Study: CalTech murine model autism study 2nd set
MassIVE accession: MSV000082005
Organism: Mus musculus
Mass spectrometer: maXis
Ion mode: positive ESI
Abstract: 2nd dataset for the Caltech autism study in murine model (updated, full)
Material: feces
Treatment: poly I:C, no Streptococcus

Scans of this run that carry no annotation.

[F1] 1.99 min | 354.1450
* mz[110.0692] = 24
* mz[130.0636] = 22
* mz[150.0563] = 30
* mz[152.0707] = 44
* mz[156.0943] = 20
* mz[158.0908] = 14
* mz[194.1151] = 21
* mz[207.0731] = 17
* mz[263.1211] = 24
* mz[276.1248] = 19
* mz[281.0739] = 19
* mz[281.1266] = 28
* mz[292.1384] = 34
* mz[293.1317] = 16
* mz[310.1527] = 37
* mz[352.1700] = 40
* mz[352.2271] = 15
* mz[354.1476] = 100

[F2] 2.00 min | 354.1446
* mz[116.0719] = 13
* mz[130.0675] = 11
* mz[149.0704] = 14
* mz[150.0529] = 11
* mz[152.0702] = 17
* mz[156.0738] = 10
* mz[163.0903] = 11
* mz[225.0889] = 16
* mz[267.1168] = 10
* mz[279.1131] = 11
* mz[281.1249] = 20
* mz[293.1280] = 11
* mz[310.1500] = 16
* mz[320.1556] = 13
* mz[352.1376] = 9
* mz[352.1701] = 10
* mz[352.2190] = 18
* mz[354.1404] = 100

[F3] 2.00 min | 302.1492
* mz[112.0746] = 27
* mz[121.1018] = 35
* mz[130.0894] = 22
* mz[140.0422] = 22
* mz[140.0670] = 37
* mz[144.0813] = 19
* mz[149.0284] = 24
* mz[159.0924] = 64
* mz[162.0550] = 19
* mz[168.1026] = 46
* mz[184.1309] = 21
* mz[249.1619] = 32
* mz[255.0956] = 31
* mz[266.1782] = 38
* mz[282.6927] = 25
* mz[283.1054] = 23
* mz[285.1198] = 44
* mz[300.1582] = 100

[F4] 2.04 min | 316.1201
* mz[84.0424] = 9
* mz[98.0970] = 10
* mz[123.0403] = 9
* mz[132.0865] = 8
* mz[149.0564] = 12
* mz[158.1135] = 17
* mz[176.1046] = 17
* mz[188.1039] = 11
* mz[192.1015] = 18
* mz[192.1343] = 13
* mz[216.1347] = 11
* mz[234.1457] = 100
* mz[270.1649] = 9
* mz[271.1169] = 13
* mz[298.1201] = 12
* mz[314.1224] = 10
* mz[314.1910] = 11
* mz[316.1216] = 31

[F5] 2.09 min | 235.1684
* mz[80.0600] = 12
* mz[87.0833] = 16
* mz[93.0684] = 9
* mz[117.0670] = 11
* mz[129.0695] = 11
* mz[135.1137] = 21
* mz[141.0907] = 11
* mz[147.1162] = 10
* mz[152.0262] = 11
* mz[170.0565] = 10
* mz[189.1339] = 10
* mz[191.0234] = 11
* mz[191.1407] = 12
* mz[202.0545] = 10
* mz[210.0502] = 13
* mz[217.1544] = 13
* mz[222.1033] = 10
* mz[235.1656] = 100

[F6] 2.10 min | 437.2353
* mz[156.0776] = 11
* mz[158.0886] = 8
* mz[162.0892] = 8
* mz[197.0494] = 11
* mz[207.1087] = 8
* mz[225.1061] = 8
* mz[228.1318] = 11
* mz[247.0835] = 7
* mz[265.0790] = 7
* mz[288.0965] = 8
* mz[308.6710] = 9
* mz[327.1459] = 8
* mz[419.2172] = 7
* mz[435.1346] = 13
* mz[435.1689] = 10
* mz[435.2064] = 9
* mz[435.2585] = 9
* mz[437.2362] = 100

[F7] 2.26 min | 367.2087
* mz[116.0696] = 22
* mz[140.0671] = 23
* mz[156.0769] = 25
* mz[156.1154] = 28
* mz[162.0937] = 19
* mz[241.0607] = 20
* mz[244.1396] = 21
* mz[245.1238] = 26
* mz[262.1505] = 27
* mz[276.1338] = 24
* mz[295.1749] = 28
* mz[313.1782] = 37
* mz[331.1882] = 100
* mz[332.1955] = 32
* mz[333.1775] = 19
* mz[365.1452] = 34
* mz[365.1935] = 28
* mz[367.2137] = 48

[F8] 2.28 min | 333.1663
* mz[149.0579] = 16
* mz[164.0656] = 14
* mz[173.1313] = 19
* mz[182.0764] = 13
* mz[206.0845] = 18
* mz[245.0869] = 21
* mz[259.1170] = 44
* mz[260.1269] = 15
* mz[289.0915] = 15
* mz[291.1430] = 100
* mz[292.1478] = 14
* mz[313.2063] = 16
* mz[315.1260] = 21
* mz[317.0900] = 15
* mz[318.1020] = 14
* mz[331.1292] = 16
* mz[331.1861] = 27
* mz[333.1669] = 86

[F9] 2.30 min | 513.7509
* mz[88.0358] = 34
* mz[134.0567] = 32
* mz[166.0826] = 38
* mz[184.0740] = 100
* mz[187.1058] = 64
* mz[200.1377] = 40
* mz[226.1073] = 30
* mz[229.1606] = 29
* mz[302.1715] = 36
* mz[387.1853] = 30
* mz[418.2138] = 67
* mz[510.5526] = 37
* mz[511.1796] = 32
* mz[511.2668] = 43
* mz[511.3075] = 37
* mz[511.6562] = 29
* mz[512.2210] = 51
* mz[513.7546] = 81

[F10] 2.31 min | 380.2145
* mz[101.0700] = 21
* mz[153.0912] = 17
* mz[166.0881] = 46
* mz[187.1450] = 93
* mz[215.1145] = 35
* mz[215.1374] = 100
* mz[271.2218] = 20
* mz[275.1990] = 17
* mz[343.0849] = 22
* mz[348.0579] = 28
* mz[351.7609] = 21
* mz[361.1420] = 19
* mz[361.2063] = 19
* mz[367.6853] = 17
* mz[371.1141] = 18
* mz[378.1133] = 20
* mz[378.1853] = 31
* mz[380.2160] = 42

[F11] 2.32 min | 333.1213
* mz[123.0424] = 12
* mz[133.0597] = 10
* mz[146.0612] = 8
* mz[148.0775] = 12
* mz[149.0589] = 15
* mz[166.0876] = 12
* mz[176.0719] = 9
* mz[190.0497] = 11
* mz[194.0839] = 11
* mz[197.0686] = 8
* mz[286.0495] = 8
* mz[316.1169] = 8
* mz[316.1679] = 8
* mz[317.0916] = 41
* mz[318.0919] = 9
* mz[331.1281] = 17
* mz[331.1835] = 11
* mz[333.1217] = 100

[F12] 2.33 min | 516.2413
* mz[86.0964] = 6
* mz[89.0598] = 3
* mz[144.0978] = 3
* mz[156.0107] = 5
* mz[184.0719] = 100
* mz[185.0761] = 5
* mz[187.1440] = 27
* mz[191.0800] = 4
* mz[206.1162] = 4
* mz[215.1395] = 9
* mz[235.1065] = 6
* mz[249.1220] = 4
* mz[285.0193] = 8
* mz[302.1726] = 4
* mz[503.3036] = 5
* mz[514.2160] = 4
* mz[514.2877] = 10
* mz[516.2432] = 28
